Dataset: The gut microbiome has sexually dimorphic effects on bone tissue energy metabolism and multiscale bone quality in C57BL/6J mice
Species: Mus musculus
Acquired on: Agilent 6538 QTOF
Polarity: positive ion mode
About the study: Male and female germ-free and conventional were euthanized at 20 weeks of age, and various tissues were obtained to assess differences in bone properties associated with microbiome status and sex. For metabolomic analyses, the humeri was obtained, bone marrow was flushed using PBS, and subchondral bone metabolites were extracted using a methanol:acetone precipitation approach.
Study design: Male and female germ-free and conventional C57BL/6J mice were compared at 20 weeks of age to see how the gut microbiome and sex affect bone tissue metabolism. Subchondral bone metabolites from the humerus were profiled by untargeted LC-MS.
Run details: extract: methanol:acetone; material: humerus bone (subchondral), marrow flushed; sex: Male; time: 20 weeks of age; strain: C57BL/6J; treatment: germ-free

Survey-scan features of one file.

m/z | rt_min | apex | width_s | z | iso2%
340.176 | 4.12 | 1.8e4 | 11 | 2 | -
348.923 | 4.12 | 1.6e4 | 7 | - | -
495.920 | 4.12 | 9.5e3 | 11 | - | -
384.967 | 4.12 | 7.9e3 | 12 | - | -
226.948 | 4.25 | 7.0e3 | 22 | - | -
103.952 | 4.30 | 8.3e4 | 60 | 1 | -
305.957 | 4.30 | 1.0e4 | 30 | - | -
104.349 | 4.30 | 7.5e3 | 11 | - | -
362.189 | 4.34 | 1.6e4 | 11 | - | -
701.385 | 4.37 | 2.6e4 | 10 | 1 | -
348.923 | 4.37 | 1.3e4 | 16 | - | -
400.939 | 4.37 | 1.0e4 | 12 | - | -
104.364 | 4.37 | 7.1e3 | 7 | - | -
717.363 | 4.39 | 6.8e4 | 11 | 1 | 16
201.928 | 4.39 | 6.3e4 | 30 | - | -
203.929 | 4.39 | 1.3e4 | 31 | - | -
321.928 | 4.41 | 1.4e4 | 27 | - | -
337.902 | 4.43 | 1.1e4 | 19 | - | -
102.127 | 4.46 | 4.2e5 | 25 | 1 | -
105.951 | 4.48 | 4.2e4 | 54 | - | -
167.152 | 4.48 | 2.7e4 | 37 | - | -
258.896 | 4.48 | 1.3e4 | 10 | - | -
122.923 | 4.50 | 3.0e4 | 11 | - | -
242.922 | 4.50 | 1.6e4 | 22 | - | -
274.870 | 4.50 | 8.4e3 | 8 | - | -
104.239 | 4.55 | 2.2e4 | 12 | - | -
208.007 | 4.55 | 2.1e4 | 10 | - | -
104.246 | 4.55 | 1.8e4 | 18 | - | -
104.321 | 4.55 | 1.4e4 | 7 | - | -
104.332 | 4.55 | 1.3e4 | 15 | - | -
104.413 | 4.55 | 8.3e3 | 11 | - | -
250.196 | 4.57 | 1.1e5 | 7 | 1 | -
206.170 | 4.57 | 6.4e4 | 7 | - | -
162.109 | 4.57 | 6.3e4 | 8 | - | -
207.987 | 4.57 | 4.3e4 | 10 | - | -
176.062 | 4.57 | 2.6e4 | 16 | - | -
222.164 | 4.57 | 2.5e4 | 7 | - | -
104.250 | 4.57 | 2.0e4 | 16 | - | -
316.206 | 4.57 | 1.8e4 | 7 | - | -
104.300 | 4.57 | 1.6e4 | 22 | - | -
218.170 | 4.57 | 1.4e4 | 5 | - | -
104.385 | 4.57 | 1.0e4 | 11 | - | -
200.064 | 4.57 | 9.6e3 | 10 | - | -
146.056 | 4.57 | 8.4e3 | 16 | - | -
141.134 | 4.57 | 7.6e3 | 30 | - | -
209.983 | 4.57 | 7.4e3 | 5 | - | -
192.010 | 4.59 | 8.3e4 | 16 | - | -
294.221 | 4.59 | 5.2e4 | 7 | - | -
345.061 | 4.59 | 2.4e4 | 5 | - | -
361.038 | 4.59 | 1.5e4 | 10 | - | -
194.010 | 4.59 | 9.3e3 | 15 | - | -
339.009 | 4.59 | 7.3e3 | 19 | - | -
332.198 | 4.62 | 7.2e4 | 8 | 1 | -
348.176 | 4.62 | 6.1e4 | 8 | 1 | -
288.174 | 4.62 | 5.8e4 | 5 | - | -
266.193 | 4.62 | 5.7e4 | 7 | - | -
310.218 | 4.62 | 5.5e4 | 7 | 1 | -
176.159 | 4.62 | 5.2e4 | 7 | - | -
761.388 | 4.62 | 4.3e4 | 10 | 1 | 14
304.147 | 4.62 | 3.3e4 | 7 | - | -
338.247 | 4.62 | 1.7e4 | 7 | - | -
392.199 | 4.64 | 6.3e4 | 7 | - | -
354.244 | 4.64 | 3.6e4 | 5 | - | -
436.224 | 4.64 | 1.7e4 | 12 | - | -
745.408 | 4.64 | 1.3e4 | 8 | - | -
242.012 | 4.64 | 1.2e4 | 11 | - | -
226.022 | 4.64 | 9.1e3 | 11 | - | -
400.174 | 4.64 | 8.4e3 | 8 | - | -
241.996 | 4.64 | 7.1e3 | 10 | - | -
384.203 | 4.66 | 1.2e4 | 7 | - | -
114.891 | 4.66 | 7.4e3 | 5 | - | -
139.121 | 4.73 | 1.8e4 | 34 | - | -
134.016 | 4.73 | 9.4e3 | 23 | - | -
176.039 | 4.75 | 5.5e4 | 20 | - | -
748.516 | 4.75 | 1.2e4 | 11 | - | -
184.089 | 4.75 | 8.5e3 | 5 | - | -
192.121 | 4.78 | 1.1e5 | 15 | 1 | -
188.069 | 4.78 | 2.9e4 | 20 | - | -
114.065 | 4.78 | 2.8e4 | 10 | - | -
329.087 | 4.78 | 1.7e4 | 8 | - | -
133.100 | 4.78 | 7.2e3 | 7 | - | -
152.021 | 4.78 | 6.9e3 | 8 | - | -
132.075 | 4.80 | 5.7e5 | 11 | 1 | -
154.056 | 4.80 | 1.1e5 | 8 | 1 | -
136.045 | 4.80 | 9.4e4 | 10 | - | -
170.028 | 4.80 | 8.9e4 | 11 | - | -
792.543 | 4.80 | 5.0e4 | 8 | 1 | 19
285.124 | 4.80 | 2.0e4 | 7 | - | -
814.527 | 4.80 | 1.7e4 | 10 | 1 | -
307.108 | 4.80 | 1.4e4 | 8 | - | -
790.527 | 4.80 | 1.0e4 | 11 | - | -
788.514 | 4.80 | 8.2e3 | 7 | - | -
118.063 | 4.80 | 7.7e3 | 19 | - | -
764.510 | 4.82 | 2.7e4 | 8 | 1 | -
208.112 | 4.82 | 1.6e4 | 10 | - | -
118.082 | 4.82 | 1.4e4 | 15 | - | -
768.544 | 4.82 | 1.1e4 | 8 | 1 | -
786.494 | 4.82 | 9.9e3 | 11 | - | -
120.078 | 4.84 | 4.1e5 | 14 | 1 | -
136.074 | 4.84 | 1.2e5 | 11 | 1 | -
103.053 | 4.84 | 7.9e4 | 12 | 1 | -
123.042 | 4.84 | 6.3e4 | 12 | - | -
165.050 | 4.84 | 5.1e4 | 12 | - | -
166.083 | 4.84 | 2.9e4 | 11 | - | -
119.048 | 4.84 | 2.9e4 | 11 | - | -
182.080 | 4.84 | 2.2e4 | 8 | - | -
107.045 | 4.84 | 1.9e4 | 20 | - | -
203.135 | 4.84 | 1.3e4 | 8 | - | -
387.277 | 4.84 | 1.3e4 | 11 | - | -
131.046 | 4.84 | 1.1e4 | 11 | - | -
121.063 | 4.84 | 8.9e3 | 7 | - | -
406.214 | 4.87 | 2.5e4 | 10 | 2 | -
147.041 | 4.87 | 1.9e4 | 12 | - | -
414.202 | 4.87 | 1.6e4 | 8 | - | -
789.433 | 4.87 | 1.6e4 | 12 | 1 | -
226.043 | 4.87 | 1.4e4 | 18 | - | -
805.411 | 4.87 | 1.3e4 | 10 | - | -
133.028 | 4.87 | 9.7e3 | 8 | - | -
172.130 | 4.87 | 8.6e3 | 15 | - | -
354.244 | 4.89 | 3.7e4 | 7 | - | -
100.109 | 4.91 | 1.0e5 | 38 | 1 | -
398.270 | 4.91 | 2.1e4 | 10 | - | -
585.369 | 4.91 | 7.4e3 | 8 | - | -
192.155 | 4.91 | 7.4e3 | 23 | - | -
365.293 | 4.93 | 3.0e4 | 5 | 1 | -
137.106 | 4.93 | 1.2e4 | 143 | - | -
360.998 | 4.93 | 1.1e4 | 14 | - | -
376.970 | 4.93 | 8.9e3 | 14 | - | -
130.048 | 4.96 | 2.4e4 | 14 | - | -
485.351 | 4.96 | 1.3e4 | 11 | 1 | -
442.295 | 4.96 | 1.3e4 | 10 | - | -
420.989 | 4.96 | 1.0e4 | 12 | - | -
128.140 | 4.96 | 9.6e3 | 19 | - | -
317.153 | 4.96 | 8.2e3 | 10 | - | -
271.960 | 4.96 | 7.3e3 | 14 | - | -
207.992 | 4.96 | 7.1e3 | 14 | - | -
214.003 | 4.98 | 4.8e4 | 16 | - | -
102.053 | 4.98 | 4.4e4 | 16 | - | -
229.149 | 4.98 | 3.7e4 | 20 | - | -
192.020 | 4.98 | 3.4e4 | 14 | - | -
229.976 | 4.98 | 2.4e4 | 14 | - | -
383.038 | 4.98 | 1.2e4 | 10 | - | -
405.017 | 4.98 | 1.2e4 | 10 | - | -
173.199 | 4.98 | 9.6e3 | 10 | - | -
399.013 | 4.98 | 9.3e3 | 8 | - | -
123.088 | 5.03 | 2.0e5 | 195 | - | -
355.043 | 5.03 | 8.4e3 | 12 | - | -
152.115 | 5.05 | 1.3e4 | 97 | - | -
130.084 | 5.05 | 1.0e4 | 15 | - | -
124.086 | 5.07 | 1.4e6 | 99 | 1 | -
138.101 | 5.07 | 1.0e5 | 106 | 1 | -
164.028 | 5.07 | 3.9e4 | 10 | - | -
180.002 | 5.07 | 2.5e4 | 10 | - | -
357.209 | 5.07 | 1.9e4 | 11 | - | -
120.063 | 5.07 | 7.3e3 | 12 | - | -
122.068 | 5.09 | 2.4e4 | 14 | - | -
144.045 | 5.09 | 7.5e3 | 12 | - | -
428.227 | 5.12 | 2.4e4 | 8 | 2 | -
833.464 | 5.12 | 1.5e4 | 8 | 1 | -
124.191 | 5.12 | 7.4e3 | 91 | - | -
112.895 | 5.14 | 1.0e4 | 30 | - | -
150.012 | 5.16 | 2.9e4 | 12 | - | -
165.985 | 5.16 | 1.3e4 | 12 | - | -
166.133 | 5.18 | 7.1e3 | 25 | - | -
836.533 | 5.21 | 2.0e4 | 19 | 1 | 29
154.025 | 5.21 | 1.8e4 | 11 | - | -
199.985 | 5.21 | 8.2e3 | 23 | - | -
116.069 | 5.25 | 1.2e5 | 14 | 1 | -
160.031 | 5.25 | 4.6e4 | 12 | - | -
138.052 | 5.25 | 2.3e4 | 11 | - | -
176.007 | 5.25 | 1.2e4 | 16 | - | -
381.243 | 5.25 | 8.2e3 | 8 | - | -
166.128 | 5.25 | 7.9e3 | 15 | - | -
365.273 | 5.25 | 7.3e3 | 11 | - | -
343.287 | 5.30 | 7.3e3 | 11 | - | -
194.112 | 5.32 | 1.4e4 | 16 | - | -
182.056 | 5.34 | 7.3e3 | 18 | - | -
450.237 | 5.37 | 2.3e4 | 8 | 2 | -
159.117 | 5.37 | 1.1e4 | 18 | - | -
877.485 | 5.37 | 8.3e3 | 8 | 1 | -
207.010 | 5.39 | 1.7e4 | 18 | - | -
158.114 | 5.46 | 1.1e5 | 18 | - | -
191.038 | 5.46 | 6.1e4 | 20 | 1 | -
166.079 | 5.46 | 1.1e4 | 12 | - | -
180.095 | 5.46 | 6.9e3 | 15 | - | -
130.048 | 5.48 | 3.3e4 | 18 | - | -
144.099 | 5.50 | 1.4e5 | 18 | 1 | -
177.019 | 5.50 | 1.2e4 | 29 | - | -
283.160 | 5.50 | 1.1e4 | 12 | - | -
466.326 | 5.55 | 7.3e3 | 12 | 1 | -
464.308 | 5.57 | 9.2e3 | 12 | 1 | -
156.039 | 5.59 | 4.2e4 | 18 | - | -
438.289 | 5.59 | 2.2e4 | 12 | 1 | -
472.255 | 5.59 | 1.9e4 | 8 | 2 | -
385.267 | 5.59 | 6.8e3 | 11 | - | -
118.086 | 5.62 | 7.3e5 | 15 | - | -
140.066 | 5.62 | 8.9e4 | 15 | 1 | -
526.290 | 5.62 | 8.7e4 | 12 | 1 | 13
257.141 | 5.62 | 4.4e4 | 14 | 1 | -
119.086 | 5.62 | 4.3e4 | 16 | 1 | -
502.284 | 5.64 | 1.9e4 | 12 | 1 | -
548.272 | 5.64 | 1.6e4 | 15 | 1 | -
504.297 | 5.71 | 9.8e3 | 15 | - | -
478.282 | 5.71 | 7.9e3 | 11 | - | -
482.314 | 5.73 | 3.9e4 | 12 | 1 | -
480.300 | 5.73 | 1.5e4 | 12 | - | -
454.290 | 5.77 | 2.3e4 | 12 | 1 | -
627.526 | 5.82 | 1.4e4 | 14 | 1 | 24
909.534 | 5.82 | 1.4e4 | 14 | 1 | -
494.264 | 5.84 | 1.6e4 | 8 | 2 | -
192.097 | 5.84 | 1.2e4 | 15 | - | -
878.557 | 5.89 | 2.8e4 | 8 | 1 | -
854.560 | 5.93 | 1.7e4 | 10 | 1 | -
790.566 | 5.96 | 1.1e4 | 8 | - | -
834.589 | 5.98 | 1.2e5 | 7 | 1 | 20
832.571 | 5.98 | 5.6e4 | 8 | 1 | -
856.574 | 5.98 | 2.6e4 | 8 | 1 | 25
852.539 | 5.98 | 1.4e4 | 8 | 1 | -
830.555 | 6.00 | 8.8e4 | 8 | - | -
385.165 | 6.00 | 7.4e3 | 8 | - | -
806.566 | 6.02 | 5.4e5 | 4 | 1 | 22
828.542 | 6.02 | 1.0e5 | 8 | 1 | -
810.591 | 6.02 | 4.0e4 | 8 | 1 | 18
478.320 | 6.02 | 2.3e4 | 15 | 1 | -
886.502 | 6.02 | 1.3e4 | 10 | 1 | 52
844.515 | 6.02 | 9.2e3 | 8 | 1 | -
782.559 | 6.05 | 1.3e5 | 10 | 1 | 28
804.542 | 6.05 | 4.4e4 | 10 | 1 | -
516.277 | 6.07 | 1.7e4 | 10 | - | -
778.526 | 6.07 | 7.3e3 | 10 | 1 | -
768.583 | 6.07 | 7.2e3 | 10 | - | -
786.592 | 6.09 | 4.3e4 | 8 | 1 | -
788.602 | 6.09 | 1.7e4 | 7 | 1 | -
113.068 | 6.09 | 1.1e4 | 45 | - | -
780.546 | 6.11 | 2.7e4 | 10 | 1 | -
760.572 | 6.14 | 1.4e5 | 7 | 1 | 15
758.560 | 6.14 | 1.2e5 | 7 | 1 | -
732.542 | 6.16 | 3.3e4 | 10 | 1 | -
756.540 | 6.16 | 1.8e4 | 10 | 1 | -
220.064 | 6.16 | 1.6e4 | 40 | - | -
746.596 | 6.16 | 1.3e4 | 8 | - | -
744.582 | 6.16 | 9.0e3 | 8 | - | -
754.523 | 6.16 | 7.6e3 | 7 | - | -
734.557 | 6.18 | 5.4e4 | 7 | 1 | 10
706.534 | 6.21 | 1.3e4 | 7 | 1 | -
133.928 | 6.25 | 2.0e4 | 101 | - | -
538.293 | 6.30 | 1.8e4 | 8 | 2 | -
159.073 | 6.30 | 1.2e4 | 38 | - | -
526.306 | 6.32 | 8.9e3 | 26 | 1 | -
135.923 | 6.36 | 1.2e4 | 99 | - | -
147.087 | 6.36 | 6.9e3 | 268 | - | -
120.907 | 6.46 | 8.1e3 | 132 | - | -
100.956 | 6.48 | 4.4e4 | 86 | - | -
102.951 | 6.50 | 7.9e3 | 116 | - | -
560.300 | 6.52 | 1.6e4 | 7 | 2 | -
813.673 | 6.57 | 1.1e4 | 10 | 1 | -
210.013 | 6.59 | 1.4e4 | 20 | - | -
731.601 | 6.68 | 8.1e3 | 8 | - | -
703.569 | 6.71 | 2.8e4 | 7 | 1 | -
725.546 | 6.71 | 8.4e3 | 7 | - | -
582.319 | 6.73 | 1.4e4 | 8 | 2 | -
126.961 | 6.75 | 1.2e4 | 108 | - | -
278.074 | 6.75 | 9.1e3 | 20 | - | -
131.927 | 6.77 | 3.1e4 | 109 | - | -
111.943 | 6.80 | 9.5e3 | 119 | - | -
124.963 | 6.84 | 2.3e4 | 144 | - | -
480.338 | 6.89 | 2.0e4 | 7 | - | -
568.330 | 6.91 | 2.9e5 | 10 | 1 | -
590.319 | 6.91 | 1.0e5 | 11 | 1 | 13
606.286 | 6.91 | 1.1e4 | 8 | - | -
311.628 | 6.91 | 7.7e3 | 10 | - | -
570.346 | 6.93 | 3.6e4 | 10 | 1 | 13
184.070 | 6.93 | 1.2e4 | 16 | - | -
240.095 | 6.93 | 1.1e4 | 15 | - | -
604.326 | 6.93 | 1.0e4 | 8 | 2 | -
524.361 | 6.95 | 1.6e5 | 8 | 1 | 6
544.330 | 6.95 | 8.0e4 | 8 | 1 | -
546.344 | 6.95 | 6.4e4 | 7 | 1 | -
566.317 | 6.95 | 1.8e4 | 11 | 1 | -
522.348 | 6.98 | 9.5e4 | 8 | 1 | -
496.331 | 7.02 | 5.6e5 | 7 | 1 | 5
518.318 | 7.02 | 1.8e5 | 7 | 1 | -
104.104 | 7.02 | 9.3e4 | 14 | 1 | -
520.331 | 7.02 | 8.8e4 | 7 | 1 | -
312.027 | 7.02 | 3.3e4 | 10 | - | -
542.319 | 7.02 | 2.5e4 | 8 | - | -
534.291 | 7.02 | 1.7e4 | 7 | - | -
314.027 | 7.02 | 1.1e4 | 10 | - | -
239.234 | 7.02 | 8.9e3 | 7 | - | -
596.257 | 7.02 | 8.6e3 | 7 | - | -
586.228 | 7.02 | 7.9e3 | 7 | - | -
494.319 | 7.05 | 2.0e4 | 7 | - | -
267.642 | 7.05 | 1.9e4 | 8 | 2 | -
516.301 | 7.05 | 7.8e3 | 7 | - | -
508.366 | 7.09 | 2.5e4 | 7 | 1 | -
510.383 | 7.09 | 8.6e3 | 7 | - | -
133.924 | 7.11 | 1.8e4 | 53 | - | -
468.303 | 7.11 | 9.0e3 | 8 | - | -
530.351 | 7.11 | 7.4e3 | 5 | - | -
482.353 | 7.16 | 3.9e4 | 7 | 1 | -
175.118 | 7.16 | 1.1e4 | 45 | - | -
504.336 | 7.16 | 1.1e4 | 7 | - | -
220.100 | 7.16 | 9.8e3 | 27 | - | -
118.907 | 7.27 | 1.1e4 | 113 | - | -
137.962 | 7.41 | 8.2e3 | 210 | - | -
133.928 | 7.43 | 1.2e4 | 15 | - | -
114.955 | 7.52 | 7.2e3 | 154 | - | -
156.074 | 7.66 | 9.7e3 | 56 | - | -
113.961 | 7.68 | 1.3e4 | 217 | - | -
188.914 | 7.73 | 1.7e4 | 101 | - | -
214.915 | 7.73 | 1.2e4 | 99 | - | -
110.067 | 7.77 | 4.5e4 | 64 | 1 | -
241.125 | 7.77 | 1.0e4 | 49 | - | -
130.084 | 7.82 | 1.1e4 | 53 | - | -
109.073 | 7.84 | 1.3e4 | 52 | - | -
126.961 | 7.86 | 8.3e3 | 74 | - | -
101.948 | 8.00 | 6.1e4 | 854 | - | -
230.884 | 8.02 | 1.0e4 | 105 | - | -
109.940 | 8.27 | 8.5e4 | 270 | - | -
112.954 | 8.32 | 8.5e3 | 230 | - | -
115.975 | 8.36 | 7.3e3 | 173 | - | -
122.961 | 8.52 | 8.7e4 | 263 | - | -
100.956 | 8.84 | 1.9e4 | 25 | - | -
100.953 | 9.23 | 1.6e4 | 26 | - | -
104.104 | 9.25 | 1.8e5 | 10 | 1 | -
258.107 | 9.25 | 5.8e4 | 10 | 1 | -
280.090 | 9.25 | 3.8e4 | 11 | 1 | -
136.927 | 9.25 | 1.4e4 | 406 | - | -
221.015 | 9.25 | 1.0e4 | 10 | - | -
111.513 | 9.25 | 7.4e3 | 11 | - | -
118.919 | 9.27 | 1.9e4 | 256 | - | -
184.070 | 9.27 | 1.2e4 | 8 | - | -
100.956 | 9.34 | 1.6e4 | 14 | - | -
100.956 | 9.68 | 1.4e4 | 37 | - | -
100.953 | 10.66 | 1.1e4 | 25 | - | -
156.887 | 10.79 | 7.4e3 | 233 | - | -
100.956 | 10.97 | 1.0e4 | 18 | - | -
100.953 | 11.43 | 9.7e3 | 19 | - | -
100.953 | 12.11 | 8.6e3 | 121 | - | -
138.101 | 15.11 | 7.5e3 | 54 | - | -
106.001 | 17.53 | 6.9e4 | 441 | - | -
113.006 | 17.56 | 1.1e4 | 275 | - | -
194.932 | 17.83 | 1.1e4 | 323 | - | -
141.957 | 18.17 | 7.4e3 | 19 | - | -
131.999 | 18.49 | 2.2e4 | 286 | - | -
104.005 | 18.53 | 3.0e4 | 275 | - | -
131.927 | 18.78 | 7.6e3 | 217 | - | -
100.953 | 18.81 | 8.2e3 | 263 | - | -
109.940 | 18.83 | 1.0e5 | 225 | - | -
112.954 | 18.87 | 1.4e4 | 219 | - | -
123.962 | 18.90 | 8.6e3 | 147 | - | -
122.961 | 19.06 | 1.0e5 | 225 | - | -
140.956 | 19.06 | 9.4e3 | 287 | - | -
115.956 | 19.06 | 8.8e3 | 212 | - | -
100.928 | 19.10 | 8.4e3 | 203 | - | -
141.957 | 19.12 | 1.1e4 | 54 | - | -
113.961 | 19.17 | 1.5e4 | 207 | - | -
107.947 | 19.19 | 7.9e3 | 192 | - | -
120.968 | 19.26 | 8.7e3 | 135 | - | -
141.953 | 19.42 | 8.5e3 | 61 | - | -
141.957 | 20.39 | 7.3e3 | 27 | - | -
141.957 | 20.94 | 7.3e3 | 25 | - | -
164.925 | 21.94 | 1.0e4 | 33 | - | -
107.965 | 22.10 | 4.4e4 | 31 | - | -
147.087 | 22.17 | 1.2e4 | 35 | - | -
124.086 | 22.19 | 1.7e6 | 27 | 1 | -
138.101 | 22.21 | 2.1e5 | 29 | 1 | -
152.115 | 22.21 | 2.9e4 | 29 | 1 | -
166.128 | 22.21 | 1.9e4 | 20 | - | -
118.120 | 22.28 | 9.9e3 | 113 | - | -
184.883 | 22.30 | 7.4e3 | 50 | - | -
437.190 | 22.32 | 8.5e3 | 45 | 1 | -
217.103 | 22.35 | 1.3e4 | 80 | - | -
184.887 | 22.39 | 9.3e3 | 37 | - | -
243.936 | 22.44 | 1.2e4 | 48 | - | -
166.133 | 22.46 | 1.1e4 | 7 | - | -
284.326 | 22.62 | 1.9e4 | 54 | - | -
166.128 | 22.64 | 8.7e3 | 7 | - | -
137.106 | 22.67 | 1.7e4 | 109 | - | -
336.925 | 22.76 | 8.1e3 | 91 | - | -
104.104 | 22.78 | 8.2e3 | 44 | - | -
540.878 | 22.80 | 7.7e3 | 10 | - | -
200.950 | 22.82 | 1.4e4 | 104 | - | -
166.128 | 22.85 | 7.9e3 | 31 | - | -
216.918 | 22.87 | 2.7e4 | 113 | - | -
540.887 | 22.91 | 8.7e3 | 12 | - | -
336.918 | 22.91 | 8.6e3 | 14 | - | -
472.898 | 22.94 | 7.5e3 | 94 | - | -
362.924 | 22.96 | 1.6e4 | 29 | - | -
218.915 | 23.10 | 9.0e3 | 110 | - | -
556.856 | 23.23 | 7.7e3 | 109 | - | -
540.878 | 23.30 | 9.3e3 | 27 | - | -
420.882 | 23.35 | 9.5e3 | 86 | - | -
488.867 | 23.37 | 7.0e3 | 101 | - | -
608.866 | 23.39 | 1.2e4 | 93 | - | -
760.812 | 23.46 | 8.7e3 | 93 | - | -
352.890 | 23.46 | 7.4e3 | 106 | - | -
404.912 | 23.46 | 7.0e3 | 53 | - | -
498.891 | 23.51 | 2.0e4 | 106 | - | -
624.837 | 23.51 | 7.8e3 | 101 | - | -
217.103 | 23.53 | 9.8e3 | 25 | - | -
974.801 | 23.53 | 8.6e3 | 72 | - | -
828.802 | 23.53 | 7.1e3 | 89 | - | -
676.854 | 23.55 | 8.3e3 | 97 | - | -
702.859 | 23.60 | 1.6e4 | 48 | 1 | -
838.824 | 23.66 | 1.5e4 | 86 | 1 | -
217.097 | 23.66 | 9.4e3 | 19 | - | -
692.827 | 23.66 | 8.4e3 | 93 | - | -
702.850 | 23.94 | 1.3e4 | 8 | - | -
137.110 | 24.03 | 1.4e4 | 33 | - | -
702.859 | 24.12 | 1.2e4 | 5 | - | -
217.097 | 24.44 | 7.5e3 | 12 | - | -
702.859 | 24.53 | 9.6e3 | 15 | - | -
